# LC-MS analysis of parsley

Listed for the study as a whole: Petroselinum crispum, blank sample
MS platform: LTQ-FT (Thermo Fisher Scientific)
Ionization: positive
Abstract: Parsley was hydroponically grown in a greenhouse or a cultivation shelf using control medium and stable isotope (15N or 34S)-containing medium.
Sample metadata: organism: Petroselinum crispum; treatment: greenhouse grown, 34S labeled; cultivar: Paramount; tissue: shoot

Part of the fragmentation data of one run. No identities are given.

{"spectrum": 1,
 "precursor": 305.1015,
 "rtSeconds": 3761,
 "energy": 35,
 "Mz": [203.0109,287.1541],
 "RelativeIntensity": [100,1]}

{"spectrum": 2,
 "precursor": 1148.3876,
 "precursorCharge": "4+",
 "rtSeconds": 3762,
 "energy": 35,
 "Mz": [622.5557,770.3430,826.8275,876.4344,877.0856,926.0511,938.2311,961.5146,962.3406,1334.3851,1370.0553,1419.5734,1469.0570,1525.3265],
 "RelativeIntensity": [9,14,17,24,8,38,9,53,9,100,28,24,11,8]}

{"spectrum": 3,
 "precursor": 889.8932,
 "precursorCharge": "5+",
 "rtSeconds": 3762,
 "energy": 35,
 "Mz": [591.9794,648.4091,696.1744,704.8569,705.6202,737.1890,989.6575,1007.4703,1012.5742,1013.2930,1045.9210,1050.7678,1051.4695,1088.9010],
 "RelativeIntensity": [5,20,5,40,15,5,8,5,15,100,9,4,7,5]}

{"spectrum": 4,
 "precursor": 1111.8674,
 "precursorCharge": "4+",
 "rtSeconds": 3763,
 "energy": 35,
 "Mz": [592.2968,648.4897,696.0446,704.8121,705.5035,859.5388,950.1903,1013.1794,1050.6294,1364.6379,1408.9583,1518.6384,1519.4398,1576.0354],
 "RelativeIntensity": [6,18,6,32,17,6,9,22,8,12,8,82,100,6]}

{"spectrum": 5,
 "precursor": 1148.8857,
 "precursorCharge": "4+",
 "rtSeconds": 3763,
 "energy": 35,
 "Mz": [826.8887,877.1266,925.9159,926.6466,961.5648,962.6654,1334.6360,1335.3883,1370.0016,1370.9620,1419.4208,1420.1888,1469.2621,1470.0052],
 "RelativeIntensity": [17,15,21,16,100,15,98,91,28,21,21,22,14,25]}

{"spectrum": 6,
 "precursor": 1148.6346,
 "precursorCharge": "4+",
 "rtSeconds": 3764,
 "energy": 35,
 "Mz": [770.4290,827.0831,876.3807,926.0366,926.7677,938.4702,961.5750,1334.3016,1335.0358,1369.5570,1370.3016,1419.5138,1420.2604,1469.2845],
 "RelativeIntensity": [19,61,55,40,15,19,81,100,81,25,45,62,23,41]}

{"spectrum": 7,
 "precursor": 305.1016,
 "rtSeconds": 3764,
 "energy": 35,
 "Mz": [203.0016,287.0729],
 "RelativeIntensity": [100,2]}

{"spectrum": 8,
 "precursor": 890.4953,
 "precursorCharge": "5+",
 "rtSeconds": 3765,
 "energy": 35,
 "Mz": [648.5992,691.5197,704.9863,705.7424,737.5909,794.1290,953.4787,989.4443,991.4458,1013.3781,1014.4644,1046.0148,1051.1455,1052.0652],
 "RelativeIntensity": [27,6,47,15,8,6,9,5,8,100,20,6,8,7]}

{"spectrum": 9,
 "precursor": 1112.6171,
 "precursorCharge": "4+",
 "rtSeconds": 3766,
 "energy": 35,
 "Mz": [591.8301,648.4159,696.2069,704.8279,705.5224,859.4326,1013.1123,1051.0518,1363.9387,1364.9285,1408.5695,1518.6539,1519.4839,1575.4335],
 "RelativeIntensity": [7,19,10,42,21,8,28,7,9,11,8,86,100,5]}

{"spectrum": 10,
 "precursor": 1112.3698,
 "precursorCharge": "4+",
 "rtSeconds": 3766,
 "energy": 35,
 "Mz": [591.9225,648.3853,696.3018,704.9522,859.2290,859.9899,1012.8496,1013.9136,1363.5043,1364.2910,1408.8109,1409.7257,1518.7679,1575.1952],
 "RelativeIntensity": [4,14,5,41,2,3,16,2,3,6,5,2,100,4]}

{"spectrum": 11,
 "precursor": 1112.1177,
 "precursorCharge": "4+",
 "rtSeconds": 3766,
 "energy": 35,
 "Mz": [590.9644,648.2196,648.9376,704.8864,859.2264,1012.5986,1050.4580,1188.0004,1363.8727,1408.7574,1414.0389,1469.7301,1518.5265,1519.4457],
 "RelativeIntensity": [3,9,4,26,7,19,5,3,15,6,4,3,100,7]}

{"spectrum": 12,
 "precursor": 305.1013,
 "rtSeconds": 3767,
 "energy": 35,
 "Mz": [203.0977,287.2647],
 "RelativeIntensity": [100,1]}

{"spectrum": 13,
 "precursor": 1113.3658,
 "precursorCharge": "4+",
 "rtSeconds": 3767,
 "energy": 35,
 "Mz": [648.2581,696.0957,705.1418,706.2562,950.5822,1013.5719,1014.3857,1364.8230,1365.5646,1408.8190,1409.7360,1519.5428,1520.4519,1577.0521],
 "RelativeIntensity": [10,5,42,6,5,20,6,5,10,9,6,63,100,6]}

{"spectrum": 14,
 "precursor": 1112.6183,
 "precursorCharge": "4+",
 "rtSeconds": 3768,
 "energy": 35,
 "Mz": [591.8276,648.4325,695.9911,705.0185,859.6444,950.3536,1012.7205,1013.3341,1364.2194,1408.5659,1518.6326,1519.4426,1575.2635,1576.0817],
 "RelativeIntensity": [8,19,8,37,7,6,17,18,20,13,76,100,8,7]}

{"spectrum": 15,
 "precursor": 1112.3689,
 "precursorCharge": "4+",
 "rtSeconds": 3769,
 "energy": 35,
 "Mz": [591.7261,639.5788,648.3170,695.9697,704.8912,859.4176,1012.5913,1013.1938,1295.7339,1363.9188,1408.6000,1518.0992,1518.8672,1575.0891],
 "RelativeIntensity": [7,3,15,4,29,4,8,9,3,8,6,7,100,4]}

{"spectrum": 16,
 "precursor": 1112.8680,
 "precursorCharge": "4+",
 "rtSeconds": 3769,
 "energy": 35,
 "Mz": [648.3271,649.1039,696.0958,704.8541,705.4819,821.2286,860.1193,1013.2178,1364.9103,1408.7404,1519.0513,1519.8291,1520.4882,1576.0409],
 "RelativeIntensity": [19,6,8,33,23,5,6,25,17,10,100,67,9,8]}

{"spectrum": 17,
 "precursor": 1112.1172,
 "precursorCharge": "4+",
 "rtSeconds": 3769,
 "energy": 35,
 "Mz": [591.4399,639.6093,648.3347,704.8646,705.5209,859.4377,1012.6171,1087.9253,1095.2867,1363.8439,1408.5223,1409.1718,1518.4918,1574.8757],
 "RelativeIntensity": [5,4,10,32,7,6,20,4,4,20,6,3,100,8]}

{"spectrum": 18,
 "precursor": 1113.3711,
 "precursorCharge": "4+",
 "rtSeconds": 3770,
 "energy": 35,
 "Mz": [583.3129,648.5328,696.3396,704.9922,705.8715,860.3322,950.4814,1013.7502,1365.1230,1365.9089,1409.7035,1519.3378,1520.2760,1576.8495],
 "RelativeIntensity": [4,14,6,28,8,4,4,16,6,10,6,20,100,5]}

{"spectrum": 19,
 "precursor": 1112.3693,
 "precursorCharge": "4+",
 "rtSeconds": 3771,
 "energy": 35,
 "Mz": [591.7991,639.6016,648.5294,696.1583,704.7910,705.5320,859.3114,1012.8783,1050.6199,1363.7037,1364.5538,1408.7875,1518.6853,1519.3815],
 "RelativeIntensity": [7,4,18,6,29,7,4,19,4,9,9,8,100,24]}

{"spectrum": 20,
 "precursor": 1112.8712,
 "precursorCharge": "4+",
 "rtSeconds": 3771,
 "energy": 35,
 "Mz": [591.8367,648.4958,696.1616,704.8665,705.5775,859.7417,1013.3278,1364.4830,1365.2383,1408.8066,1518.7738,1519.3895,1519.9999,1576.3800],
 "RelativeIntensity": [10,32,14,44,26,12,37,14,7,14,64,100,76,8]}

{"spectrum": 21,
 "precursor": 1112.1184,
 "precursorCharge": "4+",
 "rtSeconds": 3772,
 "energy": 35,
 "Mz": [648.2556,648.8629,695.9241,704.8100,705.4767,859.3861,1012.6658,1363.9138,1408.7356,1409.6382,1486.4054,1518.5143,1519.5096,1574.9346],
 "RelativeIntensity": [10,3,3,20,4,7,22,8,8,3,7,100,4,3]}

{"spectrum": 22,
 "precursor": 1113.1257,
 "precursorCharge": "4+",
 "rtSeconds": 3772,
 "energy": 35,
 "Mz": [648.2608,648.8999,704.9891,705.9606,859.6509,983.3496,1013.4469,1364.5714,1365.5121,1408.6527,1409.6937,1518.8068,1519.8419,1576.0081],
 "RelativeIntensity": [11,8,25,6,4,3,19,4,8,5,5,11,100,6]}

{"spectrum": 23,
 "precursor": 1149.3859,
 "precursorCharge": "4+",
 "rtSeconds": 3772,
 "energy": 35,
 "Mz": [827.5497,876.3820,877.1763,925.8921,926.5648,961.6727,962.5801,1335.1532,1336.0060,1370.6652,1371.4938,1420.5281,1469.9847,1470.8428],
 "RelativeIntensity": [13,25,22,19,29,74,20,77,100,41,41,57,32,13]}

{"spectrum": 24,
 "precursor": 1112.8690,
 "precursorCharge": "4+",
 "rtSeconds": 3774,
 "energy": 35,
 "Mz": [648.5370,704.8112,705.6652,859.5139,1013.0748,1364.4426,1365.2260,1408.7135,1409.7719,1518.4285,1519.1168,1519.8312,1575.6200,1576.5394],
 "RelativeIntensity": [34,32,29,8,33,16,11,12,7,15,100,93,7,6]}

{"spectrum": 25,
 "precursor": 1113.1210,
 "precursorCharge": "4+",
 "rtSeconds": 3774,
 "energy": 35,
 "Mz": [591.8696,648.5080,705.1006,737.7584,859.7150,1013.6051,1051.2659,1364.6013,1365.3134,1408.7557,1409.7809,1518.4023,1519.7991,1576.2094],
 "RelativeIntensity": [4,11,30,3,5,17,6,6,7,6,4,3,100,4]}

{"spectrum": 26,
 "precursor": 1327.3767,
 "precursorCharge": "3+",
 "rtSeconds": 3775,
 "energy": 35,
 "Mz": [1357.0992,1358.1476,1370.6267,1371.5995,1406.9209,1407.7777,1463.2726,1463.9847,1476.4847,1477.4022,1604.9861,1606.0327,1618.5051,1619.5117],
 "RelativeIntensity": [47,57,23,40,31,16,37,44,17,28,100,64,28,48]}

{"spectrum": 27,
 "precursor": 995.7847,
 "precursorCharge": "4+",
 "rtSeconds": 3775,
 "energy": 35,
 "Mz": [834.2621,910.2469,913.8906,975.8441,1008.6624,1067.8090,1070.1449,1080.7421,1081.9714,1082.8794,1130.5330,1131.2578,1203.2676,1215.9902],
 "RelativeIntensity": [18,100,30,73,18,19,58,66,49,26,20,23,32,35]}

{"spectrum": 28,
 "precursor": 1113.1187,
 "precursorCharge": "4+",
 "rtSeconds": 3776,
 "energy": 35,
 "Mz": [591.9490,648.1282,648.9678,705.0241,859.7195,1013.4092,1014.0109,1364.6831,1365.3156,1408.6586,1409.6238,1518.7565,1519.8116,1576.2948],
 "RelativeIntensity": [4,9,9,29,5,17,6,7,5,6,5,10,100,6]}

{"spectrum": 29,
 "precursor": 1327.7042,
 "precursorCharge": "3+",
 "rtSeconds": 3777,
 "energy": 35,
 "Mz": [1357.5912,1358.4874,1370.4543,1371.3247,1406.5770,1462.9591,1463.8676,1464.7694,1476.7804,1477.6553,1605.0320,1606.0201,1618.4448,1619.4031],
 "RelativeIntensity": [54,37,22,25,23,35,85,26,27,37,100,80,50,36]}

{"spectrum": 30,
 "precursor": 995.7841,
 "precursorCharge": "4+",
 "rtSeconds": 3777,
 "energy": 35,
 "Mz": [859.8143,908.6603,909.8821,914.5551,976.3313,1070.4014,1071.2085,1082.0011,1119.4073,1131.4597,1189.1311,1203.7656,1216.3003,1370.8367],
 "RelativeIntensity": [32,32,62,78,82,100,43,61,56,78,29,33,55,37]}

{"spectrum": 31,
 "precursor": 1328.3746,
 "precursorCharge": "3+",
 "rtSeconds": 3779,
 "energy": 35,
 "Mz": [1357.4966,1358.5046,1370.9250,1371.8828,1407.0204,1421.0304,1463.1088,1464.0059,1477.4092,1604.5157,1605.2220,1606.0455,1618.1952,1619.2777],
 "RelativeIntensity": [86,33,32,31,38,32,60,72,46,70,100,83,31,64]}

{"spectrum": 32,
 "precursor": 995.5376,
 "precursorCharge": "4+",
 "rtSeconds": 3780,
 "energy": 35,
 "Mz": [743.0921,774.9313,802.6771,860.3849,910.3887,914.9741,1070.6255,1081.2833,1082.0530,1130.4596,1131.4084,1188.1958,1216.5347,1371.1359],
 "RelativeIntensity": [25,35,39,56,35,27,45,100,37,42,36,29,65,61]}

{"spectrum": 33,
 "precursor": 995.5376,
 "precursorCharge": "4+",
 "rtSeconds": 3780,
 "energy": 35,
 "Mz": [775.9987,909.8500,911.5015,914.6876,938.8319,976.1152,1067.9807,1070.5179,1071.1617,1081.3685,1082.4318,1083.4390,1157.9092,1357.1443],
 "RelativeIntensity": [23,32,31,43,30,35,20,100,21,20,38,19,22,17]}

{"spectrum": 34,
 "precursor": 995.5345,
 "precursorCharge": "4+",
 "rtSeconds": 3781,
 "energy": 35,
 "Mz": [874.1984,913.9172,914.6445,938.2209,975.4550,976.1177,1070.4534,1081.1849,1082.1178,1119.7162,1158.0643,1187.7472,1215.9990,1371.0347],
 "RelativeIntensity": [28,29,30,36,29,22,100,21,46,19,51,20,39,25]}

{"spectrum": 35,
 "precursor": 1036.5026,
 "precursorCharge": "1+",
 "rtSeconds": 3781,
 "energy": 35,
 "Mz": [307.3618,709.3011,820.4890,838.3708,856.2340,871.3201,874.2339,889.1040,907.4269,910.8792,981.6973,982.4501,1000.3218,1018.2280],
 "RelativeIntensity": [2,3,5,22,1,4,5,3,3,1,1,5,100,81]}

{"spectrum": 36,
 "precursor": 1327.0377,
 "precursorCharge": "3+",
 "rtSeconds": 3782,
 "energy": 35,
 "Mz": [1356.6300,1357.6785,1369.9993,1370.9858,1406.3829,1419.9940,1420.9280,1462.6605,1463.4637,1476.6857,1603.8431,1604.9191,1618.1632,1619.1647],
 "RelativeIntensity": [42,44,17,40,32,27,17,39,57,36,18,100,71,29]}

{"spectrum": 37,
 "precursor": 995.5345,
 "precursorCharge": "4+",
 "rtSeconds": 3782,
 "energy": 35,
 "Mz": [860.9303,909.9340,915.0773,1070.6449,1082.3179,1117.9602,1120.4171,1130.9874,1131.9882,1157.7803,1187.8563,1203.8047,1216.6957,1358.9662],
 "RelativeIntensity": [28,61,33,100,57,20,19,34,48,24,22,22,29,27]}

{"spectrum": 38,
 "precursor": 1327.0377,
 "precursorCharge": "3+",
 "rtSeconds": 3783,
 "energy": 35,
 "Mz": [1356.4481,1357.1497,1357.9218,1370.4280,1371.4413,1406.6149,1463.1508,1463.8472,1477.1246,1604.1842,1605.0775,1605.9403,1618.1920,1619.0364],
 "RelativeIntensity": [27,31,37,45,26,25,26,63,33,39,100,43,46,26]}

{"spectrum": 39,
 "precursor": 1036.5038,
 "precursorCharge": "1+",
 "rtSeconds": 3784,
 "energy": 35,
 "Mz": [529.3600,568.9784,709.5099,837.8057,838.4507,856.2063,874.2705,889.1929,932.4476,982.2144,998.3391,999.8866,1000.5192,1018.2456],
 "RelativeIntensity": [3,1,2,3,14,3,2,2,2,4,1,11,71,100]}

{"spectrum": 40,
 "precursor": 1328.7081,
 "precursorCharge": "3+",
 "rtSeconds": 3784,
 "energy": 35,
 "Mz": [1356.8087,1357.6002,1358.4536,1371.1267,1371.9546,1406.8109,1407.4343,1408.4219,1463.4799,1464.2748,1465.0035,1477.4384,1605.8784,1619.0505],
 "RelativeIntensity": [8,31,24,10,11,9,17,8,33,22,17,13,100,18]}

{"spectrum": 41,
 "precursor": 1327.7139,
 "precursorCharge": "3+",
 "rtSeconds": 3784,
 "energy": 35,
 "Mz": [1356.3962,1357.2100,1357.9156,1370.8613,1420.1207,1462.3815,1463.3927,1476.1423,1476.9966,1604.0443,1604.9161,1617.6323,1618.5349,1987.8337],
 "RelativeIntensity": [32,50,29,47,36,36,100,33,36,64,94,38,63,57]}

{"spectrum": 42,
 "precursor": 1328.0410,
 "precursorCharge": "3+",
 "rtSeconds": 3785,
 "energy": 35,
 "Mz": [1356.6356,1357.4395,1370.4138,1407.0748,1462.5859,1463.4550,1464.2615,1476.4623,1477.2354,1604.0991,1605.0386,1606.0387,1617.9391,1618.9620],
 "RelativeIntensity": [24,58,29,35,30,78,32,32,19,29,100,40,33,45]}

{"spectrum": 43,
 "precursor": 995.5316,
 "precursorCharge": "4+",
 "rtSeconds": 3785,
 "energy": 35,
 "Mz": [745.4575,909.7379,910.5605,938.0433,975.9355,1008.9485,1081.1901,1081.9740,1131.2058,1157.9830,1186.9873,1216.5677,1357.9935,1371.3446],
 "RelativeIntensity": [32,78,33,44,33,29,100,59,80,61,27,38,33,33]}

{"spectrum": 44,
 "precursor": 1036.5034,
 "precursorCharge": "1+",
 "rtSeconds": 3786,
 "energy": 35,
 "Mz": [709.3765,770.3642,837.6306,838.3691,856.2826,871.5264,888.9706,907.1598,932.2574,982.1851,1000.2888,1018.2253],
 "RelativeIntensity": [1,2,2,9,2,1,2,1,3,2,74,100]}

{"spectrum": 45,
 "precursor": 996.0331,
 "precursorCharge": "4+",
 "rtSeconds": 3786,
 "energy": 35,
 "Mz": [860.2744,909.1339,910.2134,910.9937,914.3680,976.0073,1080.5273,1081.6161,1129.8683,1130.6904,1131.6987,1214.7224,1215.7440,1241.2455],
 "RelativeIntensity": [65,64,94,50,57,42,51,95,100,90,67,52,57,61]}

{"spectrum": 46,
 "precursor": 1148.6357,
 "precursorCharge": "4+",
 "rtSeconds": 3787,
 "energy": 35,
 "Mz": [826.8722,876.3815,877.1692,925.9604,926.9204,961.6919,1102.1978,1334.5022,1335.2953,1369.9219,1370.7933,1419.1886,1420.0907,1469.2733],
 "RelativeIntensity": [10,17,15,35,10,67,8,100,30,28,25,24,33,27]}

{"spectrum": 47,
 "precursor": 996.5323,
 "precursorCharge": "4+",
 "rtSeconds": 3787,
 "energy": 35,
 "Mz": [909.9606,910.6655,938.4137,975.9264,1070.0156,1070.9708,1081.7339,1082.5381,1118.1010,1130.7754,1131.7677,1158.1409,1216.1233,1216.8226],
 "RelativeIntensity": [24,24,19,20,23,26,100,49,24,30,31,66,28,40]}

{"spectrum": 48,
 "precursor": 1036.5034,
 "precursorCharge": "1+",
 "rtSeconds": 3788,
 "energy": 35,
 "Mz": [512.6801,691.6577,813.2964,839.0183,839.6359,889.3805,890.2939,933.2760,965.1689,983.6265,993.3164,1001.3379,1018.7953,1019.3975],
 "RelativeIntensity": [3,2,3,6,9,3,5,5,2,2,2,97,14,100]}

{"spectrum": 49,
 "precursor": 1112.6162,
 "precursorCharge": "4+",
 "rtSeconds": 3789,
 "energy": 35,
 "Mz": [591.9592,648.3594,696.0200,704.8979,705.5311,859.5320,1012.9591,1013.7675,1051.0070,1363.6600,1364.7101,1408.6718,1518.5979,1519.4888],
 "RelativeIntensity": [6,22,6,39,8,6,22,6,5,4,13,9,63,100]}

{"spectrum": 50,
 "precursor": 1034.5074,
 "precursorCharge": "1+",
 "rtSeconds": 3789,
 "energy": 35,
 "Mz": [376.1545,689.3201,743.4133,836.2291,854.3064,872.5055,905.5266,930.0575,980.5610,990.5665,998.4288,1016.2900],
 "RelativeIntensity": [1,3,1,11,4,4,2,2,5,2,69,100]}

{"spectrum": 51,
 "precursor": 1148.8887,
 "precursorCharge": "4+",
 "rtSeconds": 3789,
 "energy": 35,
 "Mz": [827.0441,876.5815,925.9816,961.4963,1334.6652,1335.3038,1335.9156,1370.1925,1370.9476,1419.5088,1420.3123,1469.0411,1469.7426,1525.9369],
 "RelativeIntensity": [44,48,20,100,100,67,23,21,36,18,49,28,20,22]}

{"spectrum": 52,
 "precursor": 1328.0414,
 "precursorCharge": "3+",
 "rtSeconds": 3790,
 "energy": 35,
 "Mz": [1356.4547,1357.4077,1370.3494,1371.1305,1406.8794,1420.5714,1463.1306,1464.0419,1476.4062,1477.2035,1604.6740,1605.4994,1618.0441,1618.7804],
 "RelativeIntensity": [26,92,33,38,47,29,80,70,35,24,76,100,46,45]}

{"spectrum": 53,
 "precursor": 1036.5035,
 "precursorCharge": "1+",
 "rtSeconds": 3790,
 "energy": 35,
 "Mz": [591.4530,710.5427,838.2909,839.4972,857.1348,875.5835,890.4562,993.1523,1001.1891,1001.8419,1018.6934,1019.3141],
 "RelativeIntensity": [2,1,2,3,1,1,2,4,50,3,14,100]}

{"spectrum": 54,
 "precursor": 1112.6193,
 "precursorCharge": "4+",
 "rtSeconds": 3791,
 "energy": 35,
 "Mz": [591.6499,639.5929,648.2901,695.8945,704.9782,1012.6993,1013.3674,1050.6196,1364.5116,1408.7391,1409.6649,1518.3641,1519.2882,1575.3866],
 "RelativeIntensity": [3,3,11,3,37,8,13,5,8,5,3,19,100,5]}

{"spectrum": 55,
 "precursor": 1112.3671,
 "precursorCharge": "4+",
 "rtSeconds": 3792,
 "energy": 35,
 "Mz": [591.8087,648.4490,695.9482,704.7896,705.4273,1012.9912,1363.6886,1364.4268,1408.8344,1409.8712,1486.6036,1518.6407,1519.3937,1574.8278],
 "RelativeIntensity": [4,23,6,35,8,20,10,10,12,5,4,100,53,6]}

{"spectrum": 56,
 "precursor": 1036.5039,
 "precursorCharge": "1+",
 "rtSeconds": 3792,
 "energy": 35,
 "Mz": [378.2585,839.4500,856.5836,861.3988,875.1010,907.8896,933.7599,944.3296,959.3530,1001.2427,1014.7195,1018.7461,1019.4097,1021.0038],
 "RelativeIntensity": [1,3,1,1,3,1,1,1,1,59,2,8,100,1]}

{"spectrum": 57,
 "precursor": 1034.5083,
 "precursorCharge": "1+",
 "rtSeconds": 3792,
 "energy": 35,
 "Mz": [307.7661,836.1265,836.8575,854.3293,860.7908,941.3375,980.2230,990.0276,998.3882,1014.2173,1016.2714],
 "RelativeIntensity": [1,4,1,1,1,1,3,2,61,2,100]}

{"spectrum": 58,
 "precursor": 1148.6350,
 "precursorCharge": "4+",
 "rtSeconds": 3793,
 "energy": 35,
 "Mz": [827.4214,876.2804,912.1981,926.0291,961.3739,962.2205,1334.4166,1335.3518,1369.8956,1370.7734,1419.6011,1420.2682,1469.2579,1609.5050],
 "RelativeIntensity": [29,26,17,47,63,25,100,47,35,19,52,18,42,18]}

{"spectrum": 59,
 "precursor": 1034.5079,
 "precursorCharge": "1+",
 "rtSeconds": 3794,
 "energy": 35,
 "Mz": [529.6996,818.5699,836.3500,851.3083,853.1173,854.5399,869.5167,872.0045,887.2754,899.2988,930.3604,980.3137,998.3145,1016.3353],
 "RelativeIntensity": [1,3,6,2,3,4,3,1,3,1,1,4,54,100]}

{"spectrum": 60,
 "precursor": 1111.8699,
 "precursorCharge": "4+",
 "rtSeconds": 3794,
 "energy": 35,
 "Mz": [591.7526,639.3474,648.2086,649.0275,696.0067,705.0238,1013.0906,1364.0607,1364.7004,1408.7748,1518.6376,1519.4001,1574.8672,1575.7101],
 "RelativeIntensity": [10,6,17,6,11,51,31,13,7,11,90,100,5,9]}

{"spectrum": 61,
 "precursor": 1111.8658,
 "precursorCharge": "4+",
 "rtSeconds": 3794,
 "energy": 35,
 "Mz": [591.6991,639.6796,648.2374,648.9266,696.0057,704.9535,859.6152,1012.9104,1050.6327,1363.6761,1364.3961,1408.6694,1518.7981,1550.7791],
 "RelativeIntensity": [4,3,8,6,3,26,4,13,4,3,4,6,100,3]}

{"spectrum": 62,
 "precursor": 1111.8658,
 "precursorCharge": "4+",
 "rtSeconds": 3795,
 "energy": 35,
 "Mz": [591.9529,648.4867,696.0565,705.0245,1013.1113,1013.7434,1364.5604,1365.3376,1408.5892,1518.1643,1519.1156,1519.8070,1520.4910,1575.7792],
 "RelativeIntensity": [9,20,7,49,23,10,10,6,10,7,100,67,13,9]}

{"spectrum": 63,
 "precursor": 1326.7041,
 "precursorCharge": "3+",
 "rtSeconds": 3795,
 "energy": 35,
 "Mz": [1203.4806,1358.0134,1371.8901,1406.9485,1407.5839,1463.4670,1464.2616,1465.0229,1477.0876,1478.0897,1605.1523,1606.1984,1619.1165,1619.8876],
 "RelativeIntensity": [11,100,16,18,19,51,35,26,13,19,67,88,23,14]}

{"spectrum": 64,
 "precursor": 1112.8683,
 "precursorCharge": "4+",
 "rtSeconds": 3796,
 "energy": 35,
 "Mz": [591.7866,648.2836,649.0762,704.9934,705.9004,859.4055,1013.3367,1051.0239,1365.0219,1408.7714,1518.6553,1519.5062,1520.5890,1575.6198],
 "RelativeIntensity": [4,9,5,32,4,4,12,4,8,5,15,100,5,4]}

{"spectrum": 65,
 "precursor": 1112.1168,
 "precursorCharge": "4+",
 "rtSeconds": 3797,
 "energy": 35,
 "Mz": [591.7980,639.2668,639.9819,648.6426,695.9553,704.8911,859.5205,1012.7087,1050.4252,1295.9080,1363.6407,1408.5936,1518.5375,1574.7853],
 "RelativeIntensity": [4,4,4,14,6,24,5,9,5,4,6,5,100,3]}

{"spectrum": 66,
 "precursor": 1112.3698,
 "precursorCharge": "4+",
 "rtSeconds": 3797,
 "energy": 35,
 "Mz": [591.9281,648.3710,696.1116,704.8395,705.4823,1012.8104,1050.7979,1295.7161,1364.1693,1408.7740,1518.2521,1519.1090,1575.2463,1576.1722],
 "RelativeIntensity": [5,17,9,34,6,22,5,6,12,10,55,100,6,4]}

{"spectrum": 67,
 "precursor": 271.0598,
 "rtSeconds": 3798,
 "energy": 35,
 "Mz": [119.0551,120.9797,144.8677,152.9606,154.0116,157.1005,197.0233,203.0591,211.0289,225.0214,229.0975,243.1677,252.1614,253.1277],
 "RelativeIntensity": [11,11,12,100,6,6,6,73,9,27,24,9,25,83]}

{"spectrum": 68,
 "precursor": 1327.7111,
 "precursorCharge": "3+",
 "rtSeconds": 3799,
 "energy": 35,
 "Mz": [1356.9299,1370.3347,1371.2454,1406.9017,1420.5702,1462.5687,1463.5653,1476.4020,1477.3549,1604.2732,1605.0988,1617.4286,1618.2043,1618.8986],
 "RelativeIntensity": [74,43,30,36,27,50,66,45,30,41,100,18,42,29]}

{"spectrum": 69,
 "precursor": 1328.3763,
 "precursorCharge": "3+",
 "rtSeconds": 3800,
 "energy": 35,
 "Mz": [1202.8198,1357.4319,1358.3647,1371.3136,1406.5077,1407.3864,1462.5739,1463.5575,1464.4827,1476.5055,1477.4445,1605.1232,1606.0627,1619.0669],
 "RelativeIntensity": [15,55,42,20,19,26,14,80,29,17,30,100,62,38]}

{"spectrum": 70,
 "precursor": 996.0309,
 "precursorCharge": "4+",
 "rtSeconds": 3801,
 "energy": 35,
 "Mz": [909.0071,909.8571,914.6530,934.2560,975.6874,976.3210,1070.3872,1081.0085,1082.1256,1130.0974,1131.0979,1131.9172,1215.7950,1370.5948],
 "RelativeIntensity": [41,100,44,21,80,48,62,59,52,24,45,28,67,29]}

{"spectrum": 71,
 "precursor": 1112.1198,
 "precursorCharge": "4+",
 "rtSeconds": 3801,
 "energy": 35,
 "Mz": [591.8322,648.2838,649.0180,704.8035,737.2159,1012.6927,1295.8024,1363.9158,1408.6237,1486.2916,1518.2734,1518.9685,1519.9564,1574.9578],
 "RelativeIntensity": [13,19,9,47,7,38,6,19,7,10,92,100,8,14]}

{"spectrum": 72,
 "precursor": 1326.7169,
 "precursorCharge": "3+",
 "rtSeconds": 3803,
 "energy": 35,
 "Mz": [1356.9812,1357.7170,1358.4410,1371.4141,1407.2954,1420.8871,1463.0598,1464.0524,1477.9244,1604.6085,1605.5302,1606.3781,1618.1666,1619.4174],
 "RelativeIntensity": [40,73,38,39,37,30,68,92,24,70,100,32,20,36]}

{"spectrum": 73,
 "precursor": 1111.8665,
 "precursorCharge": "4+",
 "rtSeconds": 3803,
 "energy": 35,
 "Mz": [535.4052,591.6904,648.2589,649.1056,704.8964,859.1587,1012.7346,1050.4939,1363.6251,1364.3655,1408.6785,1518.4154,1519.3770,1574.9681],
 "RelativeIntensity": [3,6,10,4,28,3,12,6,5,6,8,100,9,9]}

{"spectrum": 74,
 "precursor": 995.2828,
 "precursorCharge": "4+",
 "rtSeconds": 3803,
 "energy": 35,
 "Mz": [860.9572,885.6663,910.3013,975.8871,976.7668,1068.7954,1070.1370,1070.9907,1081.5422,1082.6189,1132.0333,1157.5817,1158.3832,1216.4827],
 "RelativeIntensity": [28,32,53,72,49,29,29,100,42,27,46,30,26,28]}

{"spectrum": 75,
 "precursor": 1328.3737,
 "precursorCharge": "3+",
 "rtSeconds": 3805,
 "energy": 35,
 "Mz": [1357.0305,1358.0258,1370.8260,1371.7529,1406.5872,1407.5746,1463.0107,1463.8801,1464.8009,1477.5153,1605.1394,1606.1064,1618.3458,1619.2866],
 "RelativeIntensity": [38,63,27,14,21,34,39,74,18,31,100,56,25,43]}

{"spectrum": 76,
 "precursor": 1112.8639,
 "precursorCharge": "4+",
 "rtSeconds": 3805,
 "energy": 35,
 "Mz": [648.2714,696.0245,705.0166,859.6979,1013.2332,1364.0624,1364.9164,1408.7084,1409.7797,1414.1873,1518.2831,1519.1724,1519.9581,1576.1401],
 "RelativeIntensity": [16,7,58,7,25,8,12,9,6,7,6,100,61,6]}

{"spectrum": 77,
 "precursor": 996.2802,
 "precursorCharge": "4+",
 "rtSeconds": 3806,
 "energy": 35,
 "Mz": [774.9424,909.4526,914.0682,937.7657,938.5579,975.3252,1070.1881,1078.9911,1081.5791,1082.5198,1167.2679,1187.3640,1188.0515,1216.0989],
 "RelativeIntensity": [79,73,55,39,40,58,100,31,77,46,31,41,38,78]}

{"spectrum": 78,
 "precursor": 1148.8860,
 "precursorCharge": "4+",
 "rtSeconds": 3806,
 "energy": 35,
 "Mz": [827.1632,876.4305,926.1523,961.5848,1334.0184,1334.6461,1335.3295,1370.0222,1370.7228,1419.5343,1420.2909,1469.1108,1469.8712,1526.6366],
 "RelativeIntensity": [36,48,66,97,20,69,100,23,41,21,77,23,19,22]}

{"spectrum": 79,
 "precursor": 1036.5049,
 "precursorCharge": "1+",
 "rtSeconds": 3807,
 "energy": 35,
 "Mz": [709.4588,820.3976,838.5026,874.2288,889.3428,932.2899,982.2314,999.5488,1000.3982,1017.2092,1018.3264],
 "RelativeIntensity": [1,2,1,1,2,2,2,5,52,9,100]}

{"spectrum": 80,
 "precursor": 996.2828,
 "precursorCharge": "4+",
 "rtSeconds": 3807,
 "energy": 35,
 "Mz": [774.9457,909.6854,910.6732,914.2531,1070.1791,1080.9958,1081.9402,1119.7122,1157.5991,1215.6819,1216.5562,1240.6467,1370.5831,1371.5167],
 "RelativeIntensity": [43,44,50,43,63,100,94,49,53,73,83,54,51,45]}

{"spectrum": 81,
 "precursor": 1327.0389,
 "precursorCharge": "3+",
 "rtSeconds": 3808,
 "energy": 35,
 "Mz": [1356.9463,1357.8131,1358.8264,1371.3153,1407.2565,1407.9507,1463.2152,1464.0303,1464.9623,1477.3173,1604.7632,1605.5482,1606.4794,1619.5159],
 "RelativeIntensity": [17,72,28,21,17,26,24,86,24,19,37,100,57,32]}

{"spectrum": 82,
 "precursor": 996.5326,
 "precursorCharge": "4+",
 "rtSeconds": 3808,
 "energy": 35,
 "Mz": [774.2267,905.2670,909.7916,913.7832,914.7686,947.8629,975.0671,975.7612,1070.4851,1071.2273,1080.7557,1081.9875,1119.6393,1131.9088],
 "RelativeIntensity": [19,21,41,35,45,18,39,22,57,34,38,100,32,43]}

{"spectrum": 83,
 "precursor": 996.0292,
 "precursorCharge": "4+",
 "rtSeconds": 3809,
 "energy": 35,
 "Mz": [433.1395,833.4203,859.9224,910.8822,914.0087,937.9435,975.1625,1070.0215,1080.3574,1082.2031,1129.7969,1131.4629,1157.2061,1215.7866],
 "RelativeIntensity": [76,72,56,41,42,76,46,100,67,86,49,42,45,61]}

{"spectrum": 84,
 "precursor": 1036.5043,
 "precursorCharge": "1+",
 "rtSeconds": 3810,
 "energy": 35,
 "Mz": [667.4894,786.6486,838.3969,856.3503,889.4625,982.3772,1000.3010,1018.3165],
 "RelativeIntensity": [1,1,5,5,2,3,65,100]}

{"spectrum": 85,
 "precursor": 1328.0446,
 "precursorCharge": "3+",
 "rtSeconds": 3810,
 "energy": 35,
 "Mz": [1357.0223,1357.9956,1370.4081,1371.5254,1406.8903,1462.5399,1463.4122,1464.4105,1476.5856,1604.1805,1604.8177,1605.6576,1618.5111,1619.6066],
 "RelativeIntensity": [64,48,26,53,47,29,100,23,28,50,61,96,65,30]}

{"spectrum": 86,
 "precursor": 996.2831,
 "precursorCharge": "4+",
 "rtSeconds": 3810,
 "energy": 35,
 "Mz": [909.6674,914.3633,975.9375,1036.3188,1040.1849,1070.4482,1081.2314,1082.3356,1130.7473,1187.1636,1201.9478,1215.7263,1216.9852,1223.3022],
 "RelativeIntensity": [41,50,83,26,21,95,89,65,100,36,25,30,27,24]}

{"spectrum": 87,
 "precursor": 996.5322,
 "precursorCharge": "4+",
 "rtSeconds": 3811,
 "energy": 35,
 "Mz": [910.1451,938.2920,938.9130,975.9078,976.6543,1070.4375,1071.4822,1081.1063,1082.3566,1119.1921,1131.0232,1158.0107,1216.0449,1216.9143],
 "RelativeIntensity": [46,36,31,70,62,100,38,32,72,49,32,69,33,58]}

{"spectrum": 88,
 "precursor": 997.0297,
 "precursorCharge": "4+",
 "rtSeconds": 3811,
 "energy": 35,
 "Mz": [834.2693,864.7797,910.2271,911.0166,914.9515,938.8193,976.4818,1068.6497,1070.7671,1071.7959,1081.9414,1082.8417,1132.4285,1158.2146],
 "RelativeIntensity": [18,18,25,19,22,41,50,29,100,24,42,53,28,41]}

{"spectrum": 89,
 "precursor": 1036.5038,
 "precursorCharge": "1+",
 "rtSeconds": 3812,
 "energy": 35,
 "Mz": [795.5312,838.2272,856.4016,889.7148,932.5045,982.3044,999.8958,1000.5488,1018.2786],
 "RelativeIntensity": [1,3,3,1,1,4,17,59,100]}

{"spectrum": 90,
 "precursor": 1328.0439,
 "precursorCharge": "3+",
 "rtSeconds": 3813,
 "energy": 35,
 "Mz": [1356.4636,1357.4218,1370.3535,1371.3052,1406.8810,1462.9696,1463.6647,1464.3495,1477.4507,1604.6063,1605.3525,1606.0135,1618.7812,1619.4543],
 "RelativeIntensity": [42,82,42,46,55,52,48,42,45,100,73,58,41,42]}

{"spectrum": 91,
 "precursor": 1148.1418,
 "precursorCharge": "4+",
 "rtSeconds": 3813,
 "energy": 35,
 "Mz": [770.2265,826.9020,876.6425,926.1940,961.6353,962.3923,1334.5565,1335.4656,1370.1420,1370.9625,1419.7493,1420.6849,1469.1664,1470.2084],
 "RelativeIntensity": [19,25,34,38,70,17,81,100,25,32,41,30,22,17]}
